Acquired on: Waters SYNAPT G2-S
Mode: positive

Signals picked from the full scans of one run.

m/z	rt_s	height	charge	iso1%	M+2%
200.088	593	6.9e2	-	-	-
254.117	593	5.8e2	-	-	-
285.329	593	5.7e2	-	-	-
416.188	593	5.6e2	-	-	-
460.219	593	5.2e2	-	-	-
447.131	593	4.9e2	-	-	-
547.908	593	4.9e2	-	-	-
835.223	593	9.0e2	-	-	-
485.193	593	8.5e2	-	-	-
365.099	593	7.4e2	-	-	-
557.215	593	6.9e2	-	-	-
588.198	593	6.1e2	-	-	-
631.274	593	5.6e2	-	-	-
599.222	593	5.3e2	-	-	-
582.277	593	5.3e2	-	-	-
381.167	593	4.9e2	-	-	-
795.394	593	4.9e2	-	-	-
294.138	594	6.4e2	-	-	-
556.252	594	5.8e2	-	-	-
565.237	594	5.6e2	-	-	-
591.267	594	5.4e2	-	-	-
452.198	594	9.9e2	-	-	-
529.259	594	8.7e2	-	-	-
415.166	594	7.9e2	-	-	-
418.160	594	6.6e2	-	-	-
631.328	594	6.5e2	1	50	-
279.128	594	6.3e2	-	-	-
271.124	594	6.0e2	-	-	-
523.232	594	5.7e2	-	-	-
576.262	594	5.4e2	-	-	-
227.088	594	4.9e2	-	-	-
365.097	595	7.4e2	-	-	-
352.208	595	6.5e2	-	-	-
480.213	595	6.3e2	-	-	-
275.101	595	5.6e2	-	-	-
330.094	595	4.9e2	-	-	-
631.267	597	5.6e2	-	-	-
262.159	598	6.2e2	-	-	-
556.240	598	5.4e2	-	-	-
444.148	599	8.0e2	-	-	-
560.231	599	7.8e2	-	-	-
556.228	599	6.6e2	-	-	-
387.148	599	6.2e2	-	-	-
368.175	599	5.9e2	-	-	-
127.073	599	5.3e2	-	-	-
303.103	599	5.3e2	-	-	-
612.171	599	5.1e2	-	-	-
155.087	599	7.7e2	-	-	-
574.239	599	6.1e2	-	-	-
232.094	599	6.1e2	-	-	-
433.173	599	5.6e2	-	-	-
531.253	599	5.4e2	-	-	-
349.323	600	8.0e2	-	-	-
582.266	600	6.0e2	-	-	-
434.189	600	5.1e2	-	-	-
652.317	600	9.4e2	-	-	-
444.176	601	9.7e2	-	-	-
491.207	601	9.5e2	-	-	-
653.312	601	8.1e2	-	-	-
622.275	601	7.9e2	-	-	-
236.087	601	6.5e2	-	-	-
338.139	602	8.0e2	-	-	-
557.221	602	6.8e2	-	-	-
341.175	602	6.5e2	-	-	-
498.344	602	6.2e2	-	-	-
572.227	602	8.1e2	-	-	-
621.275	602	8.1e2	-	-	-
702.362	602	6.6e2	-	-	-
647.308	602	5.8e2	-	-	-
347.131	602	5.1e2	-	-	-
610.172	602	1.1e3	-	-	-
290.100	602	7.2e2	-	-	-
768.388	602	5.8e2	-	-	-
418.158	602	5.6e2	-	-	-
381.073	602	5.5e2	-	-	-
741.378	602	5.4e2	-	-	-
530.876	602	5.2e2	-	-	-
255.129	603	8.4e2	-	-	-
399.162	603	5.9e2	-	-	-
707.302	603	5.3e2	-	-	-
622.291	603	4.9e2	-	-	-
527.885	605	7.5e2	-	-	-
503.205	605	5.9e2	-	-	-
559.937	605	5.8e2	-	-	-
581.281	605	1.1e3	-	-	-
525.885	605	1.0e3	-	-	-
643.257	605	8.4e2	-	-	-
533.221	605	6.8e2	-	-	-
671.328	605	5.9e2	-	-	-
563.930	605	5.5e2	-	-	-
241.267	605	5.5e2	-	-	-
714.294	605	5.2e2	-	-	-
240.228	606	8.0e2	-	-	-
600.294	606	7.9e2	-	-	-
723.351	606	6.2e2	-	-	-
276.085	606	9.7e2	-	-	-
543.912	606	9.4e2	-	-	-
544.913	606	7.9e2	-	-	-
374.137	606	7.2e2	-	-	-
285.328	606	7.1e2	-	-	-
431.155	606	5.9e2	-	-	-
485.199	607	7.5e2	-	-	-
352.208	607	6.8e2	-	-	-
412.211	607	6.4e2	-	-	-
453.177	607	5.8e2	-	-	-
517.162	607	9.5e2	-	-	-
557.216	607	7.8e2	-	-	-
278.098	607	7.3e2	-	-	-
476.195	607	6.1e2	-	-	-
181.083	607	6.0e2	-	-	-
503.207	607	5.3e2	-	-	-
473.129	607	5.2e2	-	-	-
454.148	607	5.1e2	-	-	-
818.376	607	5.0e2	-	-	-
396.188	607	4.9e2	-	-	-
582.277	607	6.3e2	-	-	-
489.198	608	8.9e2	-	-	-
378.159	608	6.9e2	-	-	-
512.358	608	6.1e2	-	-	-
200.088	608	6.0e2	-	-	-
663.279	608	5.8e2	-	-	-
246.074	608	5.1e2	-	-	-
686.233	608	4.9e2	-	-	-
707.295	608	6.8e2	-	-	-
434.188	608	5.8e2	-	-	-
296.106	608	5.7e2	-	-	-
716.320	608	5.7e2	-	-	-
772.336	608	5.6e2	-	-	-
556.248	608	5.3e2	-	-	-
724.347	608	5.2e2	-	-	-
556.233	609	9.9e2	-	-	-
462.190	609	9.8e2	-	-	-
170.975	609	5.9e2	-	-	-
741.377	609	5.0e2	-	-	-
467.223	609	7.0e2	-	-	-
439.211	609	6.3e2	-	-	-
230.243	609	6.2e2	-	-	-
418.161	609	5.9e2	-	-	-
462.200	611	7.6e2	-	-	-
349.323	611	5.8e2	-	-	-
653.301	611	5.6e2	-	-	-
740.378	612	8.5e2	-	-	-
313.134	612	8.2e2	-	-	-
231.058	613	9.3e2	-	-	-
471.170	613	8.4e2	-	-	-
652.321	613	7.8e2	-	-	-
316.115	613	6.1e2	-	-	-
510.242	613	6.0e2	-	-	-
762.356	613	5.8e2	-	-	-
517.167	613	6.9e2	-	-	-
537.258	613	5.9e2	-	-	-
163.074	613	5.3e2	-	-	-
437.195	613	5.2e2	-	-	-
528.354	613	1.1e3	1	49	-
363.152	613	6.7e2	-	-	-
621.268	613	6.5e2	-	-	-
330.095	613	6.3e2	-	-	-
241.267	613	6.0e2	-	-	-
576.261	613	5.5e2	-	-	-
295.124	615	9.3e2	-	-	-
625.312	615	7.3e2	-	-	-
694.335	615	5.7e2	-	-	-
652.317	615	9.5e2	1	52	-
865.425	615	8.8e2	-	-	-
524.214	615	6.7e2	-	-	-
507.206	615	6.6e2	-	-	-
542.205	615	6.5e2	-	-	-
533.235	615	6.2e2	-	-	-
1056.275	615	6.0e2	-	-	-
504.249	615	6.0e2	-	-	-
271.124	615	6.0e2	-	-	-
347.307	615	5.9e2	-	-	-
416.149	616	9.6e2	-	-	-
418.146	616	7.8e2	-	-	-
679.327	616	7.2e2	-	-	-
338.157	616	6.9e2	-	-	-
297.139	616	6.4e2	-	-	-
500.322	616	6.1e2	-	-	-
489.191	616	6.0e2	-	-	-
472.173	616	5.3e2	-	-	-
485.199	616	8.3e2	-	-	-
582.265	616	8.1e2	-	-	-
536.155	616	5.9e2	-	-	-
292.117	616	5.5e2	-	-	-
309.002	616	5.0e2	-	-	-
741.377	617	6.9e2	-	-	-
280.112	617	9.8e2	-	-	-
981.261	617	9.8e2	-	-	-
527.888	617	7.3e2	-	-	-
701.304	617	6.9e2	-	-	-
399.165	617	6.5e2	-	-	-
503.205	617	5.6e2	-	-	-
811.410	617	5.2e2	-	-	-
556.237	618	7.0e2	-	-	-
489.199	618	6.8e2	-	-	-
310.125	618	6.1e2	-	-	-
405.159	618	5.8e2	-	-	-
453.178	618	5.5e2	-	-	-
480.211	618	8.2e2	-	-	-
361.135	618	7.9e2	-	-	-
674.305	618	7.7e2	-	-	-
547.907	618	7.6e2	-	-	-
433.161	618	7.5e2	-	-	-
213.083	618	7.2e2	-	-	-
542.332	618	6.7e2	-	-	-
156.959	618	6.6e2	-	-	-
670.345	618	5.9e2	-	-	-
794.389	618	5.9e2	-	-	-
177.063	618	5.8e2	-	-	-
392.151	618	5.3e2	-	-	-
276.086	618	5.3e2	-	-	-
544.911	618	4.9e2	-	-	-
338.136	619	7.1e2	-	-	-
261.072	619	6.8e2	-	-	-
560.235	619	6.3e2	-	-	-
195.072	619	6.2e2	-	-	-
415.165	619	6.2e2	-	-	-
865.417	619	5.9e2	-	-	-
762.207	619	5.0e2	-	-	-
692.315	619	5.3e2	-	-	-
452.204	620	8.2e2	-	-	-
768.390	620	7.2e2	-	-	-
557.220	620	6.9e2	-	-	-
578.245	620	5.4e2	-	-	-
513.342	620	8.1e2	-	-	-
227.108	620	6.1e2	-	-	-
631.274	620	5.3e2	-	-	-
418.159	620	5.0e2	-	-	-
272.090	621	8.7e2	-	-	-
450.166	621	5.6e2	-	-	-
452.196	621	9.7e2	-	-	-
835.226	621	9.2e2	-	-	-
500.324	621	8.1e2	-	-	-
486.177	621	7.5e2	-	-	-
258.105	621	6.5e2	-	-	-
812.402	621	5.5e2	-	-	-
443.192	621	5.5e2	-	-	-
280.115	622	8.0e2	-	-	-
453.182	622	6.2e2	-	-	-
496.238	622	5.3e2	-	-	-
374.138	623	7.6e2	-	-	-
485.192	623	7.0e2	-	-	-
529.340	623	5.9e2	-	-	-
631.266	623	5.0e2	-	-	-
502.194	625	7.4e2	-	-	-
486.181	625	6.1e2	-	-	-
410.174	625	5.1e2	-	-	-
440.199	625	5.0e2	-	-	-
589.199	627	5.2e2	-	-	-
537.254	627	4.9e2	-	-	-
615.197	628	8.2e2	-	-	-
887.410	628	7.3e2	-	-	-
473.125	628	7.1e2	-	-	-
423.194	628	7.0e2	-	-	-
511.231	628	5.8e2	-	-	-
559.235	628	9.0e2	-	-	-
471.109	628	6.8e2	-	-	-
707.300	628	6.4e2	-	-	-
659.231	628	5.3e2	-	-	-
288.083	628	5.3e2	-	-	-
462.200	628	5.1e2	-	-	-
903.380	628	5.0e2	-	-	-
887.400	628	1.0e3	1	56	-
330.091	628	9.3e2	-	-	-
455.136	628	9.2e2	-	-	-
622.276	628	8.5e2	-	-	-
576.262	628	7.9e2	-	-	-
916.086	628	7.8e2	-	-	-
565.261	628	6.9e2	-	-	-
722.490	628	6.6e2	-	-	-
420.100	628	6.4e2	-	-	-
470.127	628	5.5e2	-	-	-
332.107	628	5.2e2	-	-	-
525.185	628	5.0e2	-	-	-
474.178	628	5.0e2	-	-	-
136.059	630	7.9e2	-	-	-
491.207	630	7.5e2	-	-	-
410.017	630	6.6e2	-	-	-
374.335	630	6.3e2	-	-	-
834.393	630	5.4e2	-	-	-
507.992	631	1.1e3	-	-	-
856.154	631	9.9e2	-	-	-
479.090	631	8.8e2	-	-	-
792.054	631	7.2e2	-	-	-
934.153	631	6.7e2	-	-	-
891.105	631	5.9e2	-	-	-
861.133	631	5.9e2	-	-	-
932.059	631	5.8e2	-	-	-
734.317	632	8.8e2	-	-	-
906.250	632	6.7e2	-	-	-
851.075	632	5.6e2	-	-	-
494.221	632	5.0e2	-	-	-
958.436	632	4.9e2	-	-	-
404.128	633	6.7e2	-	-	-
241.125	633	6.6e2	-	-	-
911.083	633	5.8e2	-	-	-
461.080	633	5.5e2	-	-	-
852.098	633	5.4e2	-	-	-
880.610	634	6.4e2	2	70	-
861.633	634	6.3e2	-	-	-
896.113	634	6.2e2	-	-	-
341.086	634	5.4e2	-	-	-
806.055	634	5.1e2	-	-	-
763.345	634	1.0e3	-	-	-
537.259	634	9.1e2	-	-	-
635.294	634	6.6e2	-	-	-
914.080	634	6.0e2	-	-	-
429.031	634	5.6e2	-	-	-
475.165	634	5.1e2	-	-	-
818.336	634	5.1e2	-	-	-
486.308	634	5.0e2	-	-	-
431.155	634	6.9e2	-	-	-
475.160	634	5.9e2	-	-	-
958.447	634	5.4e2	-	-	-
174.072	634	5.3e2	-	-	-
386.116	635	8.2e2	-	-	-
615.203	635	7.6e2	-	-	-
467.229	635	7.5e2	-	-	-
980.264	635	7.4e2	-	-	-
330.093	635	6.0e2	-	-	-
709.288	635	5.8e2	-	-	-
686.230	635	7.8e2	-	-	-
916.099	635	7.6e2	-	-	-
447.129	635	7.1e2	-	-	-
708.296	635	6.8e2	-	-	-
360.120	635	6.6e2	-	-	-
692.321	635	6.2e2	-	-	-
275.100	635	5.9e2	-	-	-
643.258	637	1.0e3	-	-	-
527.885	637	1.0e3	-	-	-
563.932	637	8.9e2	-	-	-
559.936	637	8.4e2	-	-	-
245.109	637	7.4e2	-	-	-
778.339	637	6.8e2	-	-	-
570.906	637	5.6e2	-	-	-
472.161	637	5.2e2	-	-	-
834.211	637	4.9e2	-	-	-
545.212	637	4.9e2	-	-	-
356.929	639	8.5e2	-	-	-
452.201	639	4.9e2	-	-	-
762.349	639	4.9e2	-	-	-
740.377	640	7.3e2	-	-	-
790.373	640	6.8e2	-	-	-
507.208	640	5.8e2	-	-	-
577.244	640	1.1e3	-	-	-
324.148	640	7.4e2	-	-	-
102.053	640	6.5e2	-	-	-
679.331	640	6.0e2	-	-	-
374.133	640	5.7e2	-	-	-
812.400	640	5.4e2	-	-	-
320.110	640	1.1e3	-	-	-
338.137	640	9.6e2	-	-	-
648.276	640	8.8e2	-	-	-
162.073	640	7.5e2	-	-	-
489.198	640	6.2e2	-	-	-
645.273	640	5.9e2	-	-	-
560.235	640	5.8e2	-	-	-
982.249	640	5.8e2	-	-	-
604.271	640	5.7e2	-	-	-
181.082	640	5.1e2	-	-	-
768.387	640	4.9e2	-	-	-
981.268	640	4.9e2	-	-	-
697.356	641	1.0e3	-	-	-
556.233	641	1.0e3	-	-	-
741.363	641	8.6e2	-	-	-
434.190	641	7.5e2	-	-	-
470.125	641	6.6e2	-	-	-
276.086	641	6.1e2	-	-	-
533.218	641	5.9e2	-	-	-
290.100	641	5.7e2	-	-	-
610.804	641	5.3e2	-	-	-
156.959	641	5.2e2	-	-	-
280.114	641	6.8e2	-	-	-
439.211	641	6.5e2	-	-	-
451.707	641	5.9e2	-	-	-
982.258	642	7.3e2	-	-	-
723.353	642	5.8e2	-	-	-
347.126	642	5.7e2	-	-	-
616.250	642	5.4e2	-	-	-
128.068	642	5.3e2	-	-	-
574.235	642	5.0e2	-	-	-
462.182	642	9.2e2	-	-	-
275.090	642	8.9e2	-	-	-
670.258	642	6.5e2	-	-	-
523.235	642	5.7e2	-	-	-
578.246	642	5.4e2	-	-	-
246.075	643	5.8e2	-	-	-
560.217	643	5.3e2	-	-	-
559.221	643	7.1e2	-	-	-
297.139	643	6.4e2	-	-	-
272.091	643	6.4e2	-	-	-
473.125	643	6.1e2	-	-	-
745.336	643	6.0e2	-	-	-
418.159	643	5.8e2	-	-	-
679.325	643	5.5e2	-	-	-
533.239	643	5.4e2	-	-	-
647.296	643	5.4e2	-	-	-
374.335	643	5.3e2	-	-	-
551.257	643	5.2e2	-	-	-
436.201	643	5.2e2	-	-	-
